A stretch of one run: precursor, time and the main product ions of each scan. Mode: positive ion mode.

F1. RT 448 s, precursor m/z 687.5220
strong (>30%): 687.518
weak (<5%): 270.073 646.383

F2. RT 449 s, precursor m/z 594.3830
strong (>30%): 377.320 378.323 218.077
medium (5-30%): 594.391 293.227 251.179 253.195 379.326
weak (<5%): 252.183 219.083

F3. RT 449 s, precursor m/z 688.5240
strong (>30%): 688.521
medium (5-30%): 270.075
weak (<5%): 646.389 647.391

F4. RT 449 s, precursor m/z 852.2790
strong (>30%): 355.070 356.071 357.067 341.020 281.051 342.019
medium (5-30%): 267.001 282.051 429.090 430.086

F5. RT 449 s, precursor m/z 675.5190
strong (>30%): 675.517
medium (5-30%): 337.272 599.505
weak (<5%): 338.275 245.227 617.518 397.294 600.507 263.234 283.269

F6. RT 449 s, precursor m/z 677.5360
strong (>30%): 337.274 338.276 599.502
medium (5-30%): 283.260 245.227 600.502 263.230 617.517 379.282 397.294

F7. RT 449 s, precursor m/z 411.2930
strong (>30%): 326.964 341.245 191.105 287.197 405.450 269.192 163.115 331.679
medium (5-30%): 393.338 393.316

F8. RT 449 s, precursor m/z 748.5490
strong (>30%): 708.469 710.417 466.316 377.316 498.378
medium (5-30%): 568.520 377.178 411.028 709.461 492.313

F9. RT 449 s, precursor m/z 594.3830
strong (>30%): 377.320 378.323
medium (5-30%): 218.079 293.227 251.179 253.194 379.327
weak (<5%): 294.230 183.117 252.185

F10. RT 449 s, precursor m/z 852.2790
strong (>30%): 355.069 356.072 341.019 357.068 281.051
medium (5-30%): 282.053 342.020 267.000 430.086 356.057

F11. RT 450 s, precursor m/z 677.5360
strong (>30%): 337.273
medium (5-30%): 599.500 283.266 338.277 617.517 121.103 379.291 245.223 618.520 675.514

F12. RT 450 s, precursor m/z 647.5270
strong (>30%): 270.074 615.494
medium (5-30%): 337.274 616.510 271.081 279.231 107.086 105.067 81.071 367.278

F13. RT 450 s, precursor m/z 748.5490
strong (>30%): 487.379 468.295 486.390 494.381 498.373 224.086 585.484 488.395 471.234
medium (5-30%): 572.553

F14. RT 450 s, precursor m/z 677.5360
strong (>30%): 337.273 677.527
medium (5-30%): 338.280 599.503 617.510 175.149 600.511 283.261 263.235 81.068

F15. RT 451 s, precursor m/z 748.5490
strong (>30%): 160.076 262.246 730.555 487.388 469.380 276.183 498.369 735.504 327.098 466.337

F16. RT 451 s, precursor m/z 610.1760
strong (>30%): 355.070 221.085 356.071
medium (5-30%): 281.051 357.067 266.998 579.435 415.035 400.984 282.050

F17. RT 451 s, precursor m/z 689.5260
strong (>30%): 689.522
medium (5-30%): 687.514 351.250
weak (<5%): 352.252 270.073

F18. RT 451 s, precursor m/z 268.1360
strong (>30%): 253.159 224.157
medium (5-30%): 209.134 254.161 226.169 235.148 197.131 225.164 250.168 159.082

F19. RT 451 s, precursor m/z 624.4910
strong (>30%): 624.495
medium (5-30%): 248.092 319.226
weak (<5%): 377.322 606.612 368.232 609.455 465.324 284.306 129.069

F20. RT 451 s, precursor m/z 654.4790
strong (>30%): 654.478
medium (5-30%): 317.216 373.238
weak (<5%): 375.248 373.215 376.254 300.291 133.105 318.215 625.427

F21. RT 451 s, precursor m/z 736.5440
strong (>30%): 736.535
weak (<5%): 474.377 734.591

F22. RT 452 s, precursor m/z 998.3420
strong (>30%): 355.068 281.051 341.017
medium (5-30%): 267.000 429.091 357.070 356.078 431.080 430.089 342.016

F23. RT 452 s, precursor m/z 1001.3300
strong (>30%): 355.068 281.054 357.067 356.072 283.047 341.014
medium (5-30%): 429.082 343.015 73.044 431.090

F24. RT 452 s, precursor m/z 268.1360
strong (>30%): 253.160 224.155
medium (5-30%): 209.133 254.159 226.172 225.162 197.093 211.148 223.146 251.176

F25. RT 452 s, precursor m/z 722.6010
strong (>30%): 722.592
medium (5-30%): 460.357
weak (<5%): 498.380 460.376 480.366 461.365 442.351 236.143 443.355 236.158

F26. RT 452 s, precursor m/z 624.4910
strong (>30%): 624.496
medium (5-30%): 319.222
weak (<5%): 248.093 344.256 320.236 335.280 471.318 293.214 378.325 308.306

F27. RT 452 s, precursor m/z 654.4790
strong (>30%): 654.478
medium (5-30%): 317.210 373.238
weak (<5%): 318.206 374.230 375.261 549.027 349.241 376.261 374.268

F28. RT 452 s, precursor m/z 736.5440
strong (>30%): 474.375 475.372 457.371 734.599 597.492

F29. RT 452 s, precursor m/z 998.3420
strong (>30%): 355.070 281.053 341.020
medium (5-30%): 267.001 429.085 356.063 341.002 356.080 357.070 342.017

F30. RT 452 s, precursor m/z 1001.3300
strong (>30%): 355.068 356.069 341.016 357.068 281.052
medium (5-30%): 429.086 343.014 431.088 342.019 283.045

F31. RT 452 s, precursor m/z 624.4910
strong (>30%): 624.496
medium (5-30%): 319.222
weak (<5%): 335.272 344.250 320.231 248.088 377.316 607.489 301.202 300.289

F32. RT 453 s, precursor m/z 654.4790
strong (>30%): 654.478
medium (5-30%): 317.207
weak (<5%): 373.234 318.213 427.320 374.244 357.061

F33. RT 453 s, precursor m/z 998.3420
strong (>30%): 355.070 341.018 281.051 429.088
medium (5-30%): 356.078 357.070 356.064 266.998 342.015 371.097

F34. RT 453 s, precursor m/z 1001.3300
strong (>30%): 355.070 356.068 357.068 281.049
medium (5-30%): 283.049 341.014 266.996 429.087 282.051 343.012

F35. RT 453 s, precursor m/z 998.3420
strong (>30%): 355.068 341.017
medium (5-30%): 356.068 281.051 342.023 429.079 267.000 429.101 282.053 430.089

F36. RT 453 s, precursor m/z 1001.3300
strong (>30%): 355.067 341.017 356.069 429.087 357.070 281.055
medium (5-30%): 430.093 343.011 266.999 342.017

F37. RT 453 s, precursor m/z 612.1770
strong (>30%): 356.071 355.070 357.067 221.085
medium (5-30%): 281.051 266.999 282.052 358.068 267.999 222.086

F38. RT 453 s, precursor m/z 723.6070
strong (>30%): 723.597
medium (5-30%): 460.363 498.378 442.353 461.366
weak (<5%): 480.368 236.150 499.380 481.374 443.354

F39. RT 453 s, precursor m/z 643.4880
strong (>30%): 643.490
medium (5-30%): 351.251
weak (<5%): 352.253 248.091 177.047

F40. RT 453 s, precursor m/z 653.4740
strong (>30%): 653.473
medium (5-30%): 317.210
weak (<5%): 133.080 318.203 313.277 300.290 281.050 415.032 373.234 377.309

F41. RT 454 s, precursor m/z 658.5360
strong (>30%): 658.537
medium (5-30%): 353.264
weak (<5%): 354.269 459.290 642.474 377.322

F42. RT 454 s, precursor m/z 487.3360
strong (>30%): 400.985 401.986
medium (5-30%): 402.985 447.347 447.332 430.262 147.066 149.049 473.211

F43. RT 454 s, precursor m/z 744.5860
strong (>30%): 657.505 658.506
medium (5-30%): 670.534 659.519
weak (<5%): 642.510 641.516 685.496 379.273 671.543 402.001

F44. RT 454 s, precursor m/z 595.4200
strong (>30%): 377.320 218.077 378.323
medium (5-30%): 293.227 251.180 183.116 253.195 219.082 294.226 307.234

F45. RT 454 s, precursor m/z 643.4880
strong (>30%): 643.491
medium (5-30%): 351.251
weak (<5%): 248.090 352.256 337.296

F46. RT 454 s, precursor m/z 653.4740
strong (>30%): 653.475
weak (<5%): 317.217 317.201 373.235 351.132 319.196 313.281 400.983 374.239 416.048

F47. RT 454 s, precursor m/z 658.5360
strong (>30%): 658.537
medium (5-30%): 353.266
weak (<5%): 605.379 223.147 354.269 377.306 251.173 177.107

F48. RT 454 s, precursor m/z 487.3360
strong (>30%): 400.984 401.984
medium (5-30%): 402.988 447.337 400.957 447.379 149.043
weak (<5%): 449.358 402.961 173.127

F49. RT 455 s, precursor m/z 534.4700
strong (>30%): 262.254 263.256
medium (5-30%): 516.466 250.251 393.322 504.475 133.101 245.222 493.345 517.475

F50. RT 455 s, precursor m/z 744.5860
strong (>30%): 657.505 658.508
medium (5-30%): 659.520 670.531 671.542
weak (<5%): 685.570 641.510 379.278 502.351 642.520

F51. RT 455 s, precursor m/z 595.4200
strong (>30%): 377.320 378.324
medium (5-30%): 218.079 293.224 251.179 252.185 379.328 253.201
weak (<5%): 294.234 400.982

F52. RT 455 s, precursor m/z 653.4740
strong (>30%): 653.475
medium (5-30%): 317.209
weak (<5%): 149.038 319.221 373.230 492.049 318.201

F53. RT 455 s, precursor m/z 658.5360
strong (>30%): 658.536
weak (<5%): 353.260 605.370 459.296 402.330 549.306 89.066 377.254 656.484 233.069

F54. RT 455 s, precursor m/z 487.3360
strong (>30%): 400.984
medium (5-30%): 401.980 402.980 448.349
weak (<5%): 447.356 149.049 131.033 339.294 403.024 447.334

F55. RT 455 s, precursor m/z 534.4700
strong (>30%): 262.249
medium (5-30%): 493.371 280.268 263.251 516.471 393.313 251.259 403.993 410.338 263.238

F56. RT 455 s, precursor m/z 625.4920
strong (>30%): 625.487
medium (5-30%): 344.259 248.091
weak (<5%): 335.278 320.169 345.261 319.227 337.280 377.322 595.434

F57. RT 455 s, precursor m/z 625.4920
strong (>30%): 625.485
medium (5-30%): 248.086 335.281 462.302
weak (<5%): 248.100 251.191 504.269 176.110 124.043 345.266

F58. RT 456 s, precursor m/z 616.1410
strong (>30%): 616.139 358.068
medium (5-30%): 359.065 357.067 360.064 268.994 356.072 224.082 283.050 377.320

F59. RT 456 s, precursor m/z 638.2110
strong (>30%): 581.453 301.239 449.059 619.387 378.328 245.227 379.329 282.268 449.096 306.285

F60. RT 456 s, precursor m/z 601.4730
strong (>30%): 321.237 135.049 599.504 322.241 308.289 322.280 306.280 276.264 358.053 109.097

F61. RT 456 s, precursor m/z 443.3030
strong (>30%): 400.984 402.980 401.980 341.020
medium (5-30%): 403.976 429.089 342.018
weak (<5%): 404.979 73.049 207.031

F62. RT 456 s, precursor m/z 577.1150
strong (>30%): 355.068 281.050 221.085 266.998 356.070
medium (5-30%): 400.990 147.063 400.971 357.069 73.046

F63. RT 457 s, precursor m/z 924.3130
strong (>30%): 355.069 341.019
medium (5-30%): 356.069 429.091 281.051 266.999 357.069 342.017 371.101 430.089

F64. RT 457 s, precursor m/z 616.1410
strong (>30%): 616.140
medium (5-30%): 358.071 359.064 360.069 357.067 356.069 223.081 284.053 268.999 599.504

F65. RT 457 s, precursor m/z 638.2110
strong (>30%): 581.456 620.388 577.430 300.286 313.280 221.089 163.156 245.224 462.950 262.145

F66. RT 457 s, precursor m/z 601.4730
strong (>30%): 322.274 340.282 263.234
medium (5-30%): 308.300 526.487 245.149 95.087 321.247 207.154 276.224

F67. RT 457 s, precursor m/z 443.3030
strong (>30%): 400.983 401.985 402.982 341.019
medium (5-30%): 342.013 403.988 402.950 207.031 324.986 429.092

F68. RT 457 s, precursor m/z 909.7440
strong (>30%): 355.070 341.020 281.049 356.078
medium (5-30%): 357.068 429.087 223.061 430.095 356.062 342.017

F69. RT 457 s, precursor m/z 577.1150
strong (>30%): 355.070 221.084 281.051 400.981 357.066
medium (5-30%): 267.000 415.046 575.415 222.085 356.062

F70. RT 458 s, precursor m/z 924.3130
strong (>30%): 355.069 341.017 281.052
medium (5-30%): 356.070 429.087 357.068 266.999 430.090 371.100 207.032

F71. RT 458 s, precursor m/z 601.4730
strong (>30%): 601.479
medium (5-30%): 263.235 320.229 319.230
weak (<5%): 89.061 322.268 340.285 341.293 417.314 322.245

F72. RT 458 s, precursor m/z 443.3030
strong (>30%): 341.016 400.981 401.984 402.967 402.989
medium (5-30%): 403.983 342.010 429.081 223.069 343.015

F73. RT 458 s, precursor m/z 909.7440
strong (>30%): 355.075 356.070 281.053 341.018 357.070 355.061 429.092
medium (5-30%): 430.091 267.002 431.085

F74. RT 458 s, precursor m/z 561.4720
strong (>30%): 285.239 304.259 561.474
medium (5-30%): 475.010 441.809 149.065 465.192 149.138 460.944 384.960

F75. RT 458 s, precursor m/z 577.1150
strong (>30%): 355.071 221.084 281.051 400.982 266.999 147.066
medium (5-30%): 356.065 357.071 415.031 222.085

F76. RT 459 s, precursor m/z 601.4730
strong (>30%): 601.481
medium (5-30%): 321.243 322.245 319.227 322.271 93.066 544.477
weak (<5%): 147.107 320.218 407.497

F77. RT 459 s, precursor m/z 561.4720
strong (>30%): 473.114 285.239 281.044 543.463 530.346 543.432 149.046 460.959 105.073 543.322

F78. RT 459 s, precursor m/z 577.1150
strong (>30%): 355.070 221.084 267.002 281.051 400.984 575.467 356.070
medium (5-30%): 222.083 575.410 357.070

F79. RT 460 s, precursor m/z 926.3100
strong (>30%): 355.070 356.071 341.018 357.066 281.051
medium (5-30%): 266.998 342.019 343.015 430.089 429.089

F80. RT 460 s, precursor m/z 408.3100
strong (>30%): 375.303 349.288 251.179 249.164 376.309
medium (5-30%): 283.206 250.169 282.196 305.228 291.211

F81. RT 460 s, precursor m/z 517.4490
strong (>30%): 281.055 433.286 282.048
medium (5-30%): 262.247 415.042 502.435 326.983 200.974 325.294 477.327

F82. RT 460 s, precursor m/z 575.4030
strong (>30%): 575.410
medium (5-30%): 355.068 221.084 356.065 281.055 266.997 400.975 222.085 147.067 247.238

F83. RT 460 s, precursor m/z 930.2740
strong (>30%): 356.070 357.068 268.996 360.073 283.049 355.068 358.060 342.019
medium (5-30%): 268.006 430.089

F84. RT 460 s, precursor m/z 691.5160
strong (>30%): 691.516
weak (<5%): 415.239 631.493 254.119 410.262 631.517 412.215 252.232 633.500 380.245

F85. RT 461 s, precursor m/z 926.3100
strong (>30%): 355.068 356.071 341.018 357.067 281.051 342.018
medium (5-30%): 430.092 429.087 267.000 343.016

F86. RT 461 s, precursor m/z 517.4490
strong (>30%): 477.338 281.050 191.187 327.969 477.306
medium (5-30%): 416.040 476.338 417.303 74.047 147.060

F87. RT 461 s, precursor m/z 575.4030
strong (>30%): 575.411
medium (5-30%): 355.072 266.998 221.083 356.072 281.055 400.963 147.063 537.334
weak (<5%): 376.306

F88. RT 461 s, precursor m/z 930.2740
strong (>30%): 283.050 357.069 268.997 281.051 356.070 285.046 355.068 359.065 431.080 360.053

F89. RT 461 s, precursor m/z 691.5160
strong (>30%): 691.511
medium (5-30%): 650.448 651.457
weak (<5%): 652.466 631.487 528.487 632.510 253.190 276.269 348.292

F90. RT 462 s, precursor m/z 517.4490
strong (>30%): 281.052 100.046 212.167 416.035 212.038 184.075 263.256 454.337 138.094 415.048

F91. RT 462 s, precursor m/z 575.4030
strong (>30%): 575.410
medium (5-30%): 355.069 266.999 281.054 320.259 415.038
weak (<5%): 221.088 400.978 149.044 268.010

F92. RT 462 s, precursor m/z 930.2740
strong (>30%): 357.064 358.067 356.068 359.071 432.083 343.017 283.042 344.018 357.080 223.062

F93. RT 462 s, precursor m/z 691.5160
strong (>30%): 691.526
medium (5-30%): 651.449 650.462 650.430 652.464
weak (<5%): 632.470 352.252 407.267 684.072 670.458

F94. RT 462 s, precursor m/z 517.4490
strong (>30%): 281.051 477.328 341.013 472.983 341.026 326.969 406.339 280.261 223.058 477.343

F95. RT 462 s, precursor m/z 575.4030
strong (>30%): 575.410
medium (5-30%): 355.073 320.254 537.336 557.460 400.981 320.229 319.236 282.052 317.219

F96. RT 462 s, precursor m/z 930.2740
strong (>30%): 343.015 356.063 355.073 360.078 357.060 282.043 345.020 358.062 281.051 461.500

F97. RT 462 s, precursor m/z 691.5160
strong (>30%): 650.457 652.457 689.530 632.494 651.463 631.484 253.107 595.472 654.484
medium (5-30%): 312.127

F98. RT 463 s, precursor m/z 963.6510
strong (>30%): 683.358
medium (5-30%): 684.354 685.363 801.556

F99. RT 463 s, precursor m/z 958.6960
strong (>30%): 337.273 599.505 617.514
medium (5-30%): 600.514 338.275 618.510 335.260 339.292 600.488 601.506

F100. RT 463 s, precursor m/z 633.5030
strong (>30%): 633.506 377.320
medium (5-30%): 594.390 378.324 283.263 218.081 337.277 353.275 618.539 308.299

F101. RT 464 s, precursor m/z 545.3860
strong (>30%): 276.271 276.258 259.243 530.511 272.266 277.252 272.249
medium (5-30%): 247.246 314.089 296.266

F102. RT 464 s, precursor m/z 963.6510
strong (>30%): 683.365 684.356 801.547

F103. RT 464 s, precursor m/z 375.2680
strong (>30%): 250.172 251.177 249.165
medium (5-30%): 293.225 305.226 252.186 291.213 157.100 183.118 356.069

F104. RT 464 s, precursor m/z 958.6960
strong (>30%): 337.275 617.514 599.500
medium (5-30%): 338.277 600.502 618.519 335.260 339.288 263.233
weak (<5%): 261.224

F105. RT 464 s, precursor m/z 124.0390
strong (>30%): 124.036
medium (5-30%): 66.031 83.056

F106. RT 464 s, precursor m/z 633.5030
strong (>30%): 633.506 377.326 218.077
medium (5-30%): 594.390 283.269 378.326 353.268 283.248 308.301 326.302

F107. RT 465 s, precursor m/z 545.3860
strong (>30%): 276.268
medium (5-30%): 272.253 530.504 368.320 259.240 294.285 518.504 161.132 237.226 338.314

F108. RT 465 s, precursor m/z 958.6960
strong (>30%): 337.272 617.505 339.289 338.279 599.515
medium (5-30%): 618.526 600.508 617.539 533.640 261.218

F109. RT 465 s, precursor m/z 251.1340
strong (>30%): 235.147 195.116 236.150 209.131 190.999 222.132 192.976 185.127
medium (5-30%): 183.116 201.053

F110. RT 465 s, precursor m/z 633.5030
strong (>30%): 377.320 633.504 218.077 594.393
medium (5-30%): 377.338 283.264 617.416 326.299 339.289 308.289

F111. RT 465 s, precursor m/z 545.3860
strong (>30%): 276.266
medium (5-30%): 259.242 530.489 368.319 272.258 294.277 91.055 247.239 147.117
weak (<5%): 338.302

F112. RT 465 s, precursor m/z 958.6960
strong (>30%): 337.273 339.289 683.598
medium (5-30%): 111.080 266.251 784.590 617.501 335.256 501.333 525.468

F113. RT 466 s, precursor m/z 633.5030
strong (>30%): 633.503 377.320
medium (5-30%): 283.265 279.233 369.880 594.403 353.263 283.254 338.167 285.094

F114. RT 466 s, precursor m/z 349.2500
strong (>30%): 173.133 199.153 133.099 185.128 255.209 270.054 268.074 309.089 307.253 145.103

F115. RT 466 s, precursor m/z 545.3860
strong (>30%): 276.268
medium (5-30%): 259.242 272.262 530.498 294.279 368.318 161.128
weak (<5%): 81.067 338.305 135.116

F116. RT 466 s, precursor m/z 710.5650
strong (>30%): 276.269 530.493
medium (5-30%): 531.497 532.506 277.272 259.242 272.258 710.558 548.502 368.316

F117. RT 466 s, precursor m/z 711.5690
strong (>30%): 276.269 530.492 277.271
medium (5-30%): 532.505 531.495 259.242 368.314 272.259 533.511 548.504

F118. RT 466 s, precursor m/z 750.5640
strong (>30%): 750.549
weak (<5%): 749.611 750.632 750.691 750.447

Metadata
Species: Lecanicillium psalliotae
Mass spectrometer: Xevo TQ MS
Medium: oats
Strain: H35
Study: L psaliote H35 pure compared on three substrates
